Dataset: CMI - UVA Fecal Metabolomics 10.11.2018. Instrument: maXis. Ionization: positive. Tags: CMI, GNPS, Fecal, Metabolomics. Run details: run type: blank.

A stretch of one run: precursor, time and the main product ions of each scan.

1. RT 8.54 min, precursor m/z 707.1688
  707.1721	100%
  357.0730	6%
  372.1060	5%
  373.1024	5%
  355.0738	4%
  356.0713	4%
  149.0455	3%
  371.1052	3%
  300.0633	3%
  167.0548	3%

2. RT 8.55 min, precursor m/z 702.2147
  371.1034	100%
  299.0640	85%
  355.0704	73%
  429.0879	55%
  223.0644	54%
  285.0130	47%
  225.0434	47%
  267.0014	40%
  359.0310	36%
  207.0338	30%

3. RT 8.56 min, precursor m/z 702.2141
  371.1026	100%
  355.0724	77%
  225.0472	57%
  223.0649	51%
  299.0611	51%
  372.0996	36%
  429.0874	36%
  297.0869	34%
  445.1281	29%
  285.0103	26%

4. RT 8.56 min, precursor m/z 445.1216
  359.0329	100%
  225.0433	57%
  167.0555	45%
  149.0472	40%
  360.0385	38%
  123.0456	34%
  443.2909	22%
  341.0114	21%
  250.9693	20%
  91.0565	20%

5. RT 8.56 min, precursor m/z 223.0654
  223.0639	100%
  209.0154	57%
  207.0265	45%
  83.9021	29%
  118.9373	26%
  175.9784	23%
  201.9763	23%
  204.1249	23%
  197.9126	23%
  83.0478	22%

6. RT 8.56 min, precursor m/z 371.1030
  285.0114	100%
  355.0692	95%
  369.2827	38%
  261.0249	35%
  260.0355	31%
  268.9839	30%
  255.9831	27%
  299.0693	24%
  356.0894	23%
  359.0307	21%

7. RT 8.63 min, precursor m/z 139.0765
  139.0776	100%
  116.9756	17%
  98.9587	16%
  123.0825	15%
  88.0029	15%
  95.0868	12%
  128.9621	10%
  96.0549	9%
  83.0488	7%

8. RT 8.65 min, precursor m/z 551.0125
  117.9615	100%
  536.9922	77%
  115.9652	64%
  471.9882	53%
  375.9956	53%
  413.8643	43%
  315.9386	42%
  249.9044	40%
  462.9313	38%
  251.1264	34%

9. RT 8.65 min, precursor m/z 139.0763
  139.0775	100%
  116.9734	26%
  115.9648	13%
  80.9318	8%
  97.0753	8%
  117.9775	6%
  118.9659	5%
  97.0668	5%
  98.8973	5%
  98.9602	4%

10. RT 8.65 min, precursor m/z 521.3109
  521.3137	100%
  301.0664	18%
  81.0709	14%
  218.0226	13%
  285.2856	13%
  233.0477	13%
  183.0681	12%
  89.0601	12%
  239.1764	11%
  123.1192	11%

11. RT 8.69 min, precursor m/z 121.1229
  97.0113	100%
  99.0063	49%
  106.0177	47%
  92.9480	40%
  103.9576	30%
  115.9657	25%
  95.9528	24%

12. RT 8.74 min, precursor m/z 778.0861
  693.9935	100%
  736.0340	24%
  561.9756	15%
  225.9313	14%
  694.9917	10%
  243.9418	9%
  297.9344	9%
  449.9656	9%
  695.9894	9%
  521.9637	7%

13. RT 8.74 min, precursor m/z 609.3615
  609.3627	100%
  123.0450	10%
  83.0869	7%
  218.9944	6%
  207.1759	6%
  510.8718	6%
  207.1432	6%
  123.0853	5%
  331.1721	5%
  206.8717	5%

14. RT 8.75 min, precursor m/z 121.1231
  115.9643	100%
  88.0064	48%
  117.9598	47%
  95.0834	46%
  97.0109	46%
  109.0172	46%
  116.9770	46%
  99.0276	43%
  78.9330	38%
  89.0000	38%

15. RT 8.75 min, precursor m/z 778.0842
  693.9888	100%
  694.9938	25%
  736.0348	21%
  541.9586	10%
  223.9338	10%
  737.0496	10%
  297.9314	6%
  355.0768	6%
  317.9356	5%
  226.9168	5%

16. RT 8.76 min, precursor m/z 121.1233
  97.0102	100%
  115.9630	83%
  91.0083	79%
  89.0069	78%
  98.0086	71%
  101.0146	71%
  110.0171	68%
  106.0122	62%
  88.0039	54%
  102.9429	52%

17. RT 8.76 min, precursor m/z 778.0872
  693.9909	100%
  694.9930	16%
  215.9706	15%
  736.0493	14%
  182.9627	10%
  561.9866	10%
  225.9276	9%
  317.9359	9%
  95.0868	9%
  295.9389	9%

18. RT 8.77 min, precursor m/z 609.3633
  609.3601	100%
  355.0705	12%
  240.9220	11%
  286.0151	11%
  253.2319	10%
  228.0980	9%
  152.0757	9%
  564.3708	8%
  356.8660	8%
  153.0519	8%

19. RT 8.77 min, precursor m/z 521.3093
  521.3046	100%
  225.0449	12%
  458.4077	11%
  168.0495	10%
  133.9832	10%
  169.0260	10%
  115.0729	9%
  149.1012	9%
  505.4248	9%
  207.0310	8%

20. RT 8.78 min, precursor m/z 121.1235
  103.9573	100%
  115.9653	97%
  97.0112	93%
  89.0035	65%
  114.9793	35%
  117.9643	33%
  119.0219	33%
  103.0574	31%
  92.0084	29%
  110.9564	26%

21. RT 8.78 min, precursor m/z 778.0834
  693.9923	100%
  736.0334	29%
  561.9668	10%
  226.9144	9%
  579.9843	9%
  184.0766	8%
  297.9300	8%
  225.9292	7%
  315.9413	7%
  737.0424	7%

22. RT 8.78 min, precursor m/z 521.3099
  521.3058	100%
  223.0623	15%
  123.0487	7%
  162.9131	7%
  341.7155	6%
  121.0600	6%
  124.0511	6%
  316.8011	6%
  154.0958	5%
  224.0757	5%

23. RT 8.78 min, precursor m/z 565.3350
  565.3387	100%
  282.2794	52%
  310.3147	31%
  311.3119	24%
  327.3413	19%
  309.3307	14%
  300.3137	11%
  281.2933	10%
  299.3069	8%
  328.3416	8%

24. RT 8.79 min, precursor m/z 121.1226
  106.0152	100%
  88.0041	65%
  118.9691	57%
  98.0086	36%
  117.9598	34%
  89.0012	30%
  105.0709	30%
  97.0062	28%
  119.0126	26%
  89.0639	21%

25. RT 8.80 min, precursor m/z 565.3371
  565.3386	100%
  282.2812	57%
  310.3128	30%
  327.3425	22%
  283.2868	19%
  311.3141	19%
  299.3048	17%
  281.3048	12%
  309.3274	10%
  563.3891	8%

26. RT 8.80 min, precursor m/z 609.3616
  609.3621	100%
  229.0697	9%
  310.3089	9%
  75.0459	8%
  371.2411	8%
  153.0714	7%
  107.0475	7%
  127.0175	7%
  87.0459	6%
  226.0448	6%

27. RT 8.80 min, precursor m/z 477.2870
  477.2859	100%
  365.1705	71%
  421.2336	28%
  137.1000	21%
  366.1817	19%
  307.9551	14%
  251.0497	12%
  169.1019	12%
  147.1207	12%
  253.0484	11%

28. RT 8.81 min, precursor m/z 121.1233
  88.0046	100%
  115.9666	81%
  97.0102	51%
  103.0561	49%
  98.9608	45%
  103.9490	40%
  89.0038	27%

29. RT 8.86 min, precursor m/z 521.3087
  521.3091	100%
  223.0636	26%
  283.0383	13%
  359.0309	12%
  266.9993	12%
  251.0973	10%
  299.0638	10%
  149.1374	9%
  261.8990	9%
  121.0606	8%

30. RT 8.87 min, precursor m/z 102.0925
  102.0910	100%
  90.0015	15%
  99.0909	9%
  100.0063	9%
  84.0822	9%
  99.0047	9%
  80.9294	8%

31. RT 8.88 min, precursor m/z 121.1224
  115.9657	100%
  106.0149	84%
  107.0128	77%
  98.0072	61%
  116.9526	61%
  98.9646	54%
  103.9555	49%
  119.0358	39%
  103.1094	37%
  106.0492	37%

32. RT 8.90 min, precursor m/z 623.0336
  623.0339	100%
  247.9321	66%
  245.9402	47%
  246.9236	44%
  331.9520	40%
  243.9398	39%
  210.9208	36%
  269.9409	35%
  287.9523	34%
  290.9303	30%

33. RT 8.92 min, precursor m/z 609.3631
  609.3638	100%
  149.0377	7%
  239.9968	5%
  375.1725	5%
  540.2252	5%
  270.9986	5%
  271.1516	5%
  355.0870	5%
  373.1077	4%
  436.9845	4%

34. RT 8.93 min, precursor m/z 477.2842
  477.2804	100%
  138.0679	9%
  137.0060	9%
  190.9068	9%
  111.0435	8%
  451.1452	7%
  155.0623	7%
  285.0055	7%
  130.9663	7%
  209.8977	7%

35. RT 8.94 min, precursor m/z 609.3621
  609.3621	100%
  137.0597	7%
  355.0663	5%
  223.0645	5%
  141.0557	4%
  77.8932	4%
  199.1334	4%
  138.0643	4%
  105.0341	3%
  302.0172	3%

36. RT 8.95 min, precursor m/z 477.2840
  477.2900	100%
  251.0480	48%
  365.1806	20%
  357.2279	17%
  475.4312	15%
  147.1134	15%
  234.0454	15%
  293.1349	15%
  171.0049	13%
  163.9811	13%

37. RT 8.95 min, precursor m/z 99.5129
  97.0105	100%
  98.0073	39%
  88.0047	35%
  89.0029	24%
  83.9967	4%

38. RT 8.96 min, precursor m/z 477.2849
  477.2830	100%
  363.1769	26%
  254.9600	6%
  80.9482	6%
  131.0736	6%
  137.0580	6%
  169.0101	6%
  230.9921	6%
  263.0189	6%
  265.1802	6%

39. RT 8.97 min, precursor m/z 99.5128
  97.0099	100%
  88.0043	58%
  98.0065	17%
  89.0017	16%
  78.9995	9%
  84.0008	7%

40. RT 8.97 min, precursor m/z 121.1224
  78.9975	100%
  106.0166	74%
  117.9543	61%
  98.0124	59%
  115.9672	54%
  97.0104	50%
  96.9409	46%
  116.9688	43%
  119.0127	41%
  78.9661	38%

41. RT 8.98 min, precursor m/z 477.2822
  477.2842	100%
  89.0595	16%
  109.1001	15%
  123.0420	15%
  419.2224	14%
  177.0949	13%
  171.0035	11%
  185.0622	11%
  279.1211	11%
  95.0888	11%

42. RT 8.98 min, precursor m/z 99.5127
  97.0102	100%
  88.0046	50%
  98.0069	28%
  78.9986	10%
  89.0013	10%
  87.0559	6%

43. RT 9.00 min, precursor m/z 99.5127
  97.0096	100%
  88.0046	25%
  98.0081	22%
  78.9980	10%
  89.0014	5%

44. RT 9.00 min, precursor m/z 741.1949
  299.0626	100%
  167.0568	43%
  239.0971	30%
  300.0646	30%
  149.0459	25%
  359.0289	24%
  225.0445	20%
  565.5209	18%
  415.0407	16%
  429.0901	16%

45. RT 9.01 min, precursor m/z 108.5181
  106.0159	100%
  81.0707	31%
  87.0046	27%
  83.9970	27%
  98.0410	26%
  80.9391	21%
  88.0013	21%
  97.0061	8%

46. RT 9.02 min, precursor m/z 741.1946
  299.0636	100%
  359.0308	36%
  149.0458	33%
  167.0558	30%
  300.0644	26%
  415.0366	25%
  239.0966	25%
  281.0514	21%
  225.0441	20%
  301.0643	16%

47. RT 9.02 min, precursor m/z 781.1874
  781.1885	100%
  693.9951	83%
  225.0453	21%
  371.0999	14%
  356.0678	13%
  694.9969	12%
  267.0043	10%
  373.0957	9%
  372.1059	9%
  300.0652	9%

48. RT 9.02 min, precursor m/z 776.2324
  693.9920	100%
  299.0659	63%
  371.1030	63%
  225.0430	55%
  355.0707	54%
  359.0304	42%
  223.0649	42%
  372.1038	37%
  285.0140	35%
  429.0897	31%

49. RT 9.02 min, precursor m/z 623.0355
  246.9243	100%
  393.9727	96%
  623.0376	80%
  228.9088	70%
  540.0089	61%
  289.9461	60%
  212.9194	51%
  477.9872	51%
  309.9496	47%
  225.9349	45%

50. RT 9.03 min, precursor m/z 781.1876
  781.1909	100%
  693.9911	51%
  373.1024	20%
  371.1033	19%
  355.0719	18%
  223.0647	15%
  299.0652	14%
  300.0603	12%
  227.0401	11%
  149.0479	11%

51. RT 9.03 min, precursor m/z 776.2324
  371.1038	100%
  299.0623	87%
  355.0721	71%
  693.9894	58%
  266.9988	51%
  223.0658	49%
  225.0426	45%
  285.0106	45%
  445.1213	40%
  207.0344	38%

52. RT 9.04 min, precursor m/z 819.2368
  299.0621	100%
  355.0689	79%
  225.0417	67%
  429.0980	59%
  371.1035	49%
  285.0103	44%
  446.1186	41%
  445.1158	40%
  281.0515	38%
  359.0320	38%

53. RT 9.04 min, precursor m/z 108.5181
  106.0151	100%
  97.0109	63%
  98.0079	45%
  78.9993	29%
  82.9968	26%
  88.0012	19%
  89.0003	18%
  94.1101	12%
  94.0656	7%

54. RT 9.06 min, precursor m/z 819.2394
  299.0652	100%
  371.1027	69%
  225.0456	60%
  239.0971	57%
  281.0498	57%
  355.0695	54%
  372.1084	40%
  429.0942	40%
  430.0835	36%
  445.1175	35%

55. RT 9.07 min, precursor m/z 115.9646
  115.9649	100%
  92.9487	23%
  98.9634	12%
  75.0170	9%
  98.0608	7%
  97.0655	7%
  102.9106	6%
  103.1175	6%

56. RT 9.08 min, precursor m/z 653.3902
  653.3887	100%
  355.0712	27%
  299.0696	18%
  356.0762	13%
  225.0481	11%
  223.0668	11%
  266.9999	8%
  205.9936	8%
  153.0052	8%
  222.1675	7%

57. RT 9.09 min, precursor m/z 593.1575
  355.0722	100%
  310.3120	54%
  299.0620	47%
  239.0941	43%
  285.0105	41%
  311.3183	30%
  356.0738	29%
  225.0441	24%
  327.3398	23%
  223.0648	21%

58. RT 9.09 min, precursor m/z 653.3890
  653.3888	100%
  299.0627	14%
  225.0423	9%
  355.0701	9%
  244.1605	8%
  179.1108	7%
  153.0051	7%
  320.2480	7%
  266.9968	7%
  250.9676	6%

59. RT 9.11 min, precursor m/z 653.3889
  653.3870	100%
  355.0741	8%
  267.0031	7%
  359.0346	7%
  190.9045	6%
  315.1385	6%
  109.0661	6%
  445.1262	5%
  117.1030	5%
  401.9120	5%

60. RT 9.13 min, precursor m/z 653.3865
  653.3904	100%
  407.2964	15%
  288.1538	9%
  271.1539	8%
  117.9591	7%
  568.6445	7%
  360.8816	7%
  356.0640	7%
  428.9902	7%
  315.1397	6%
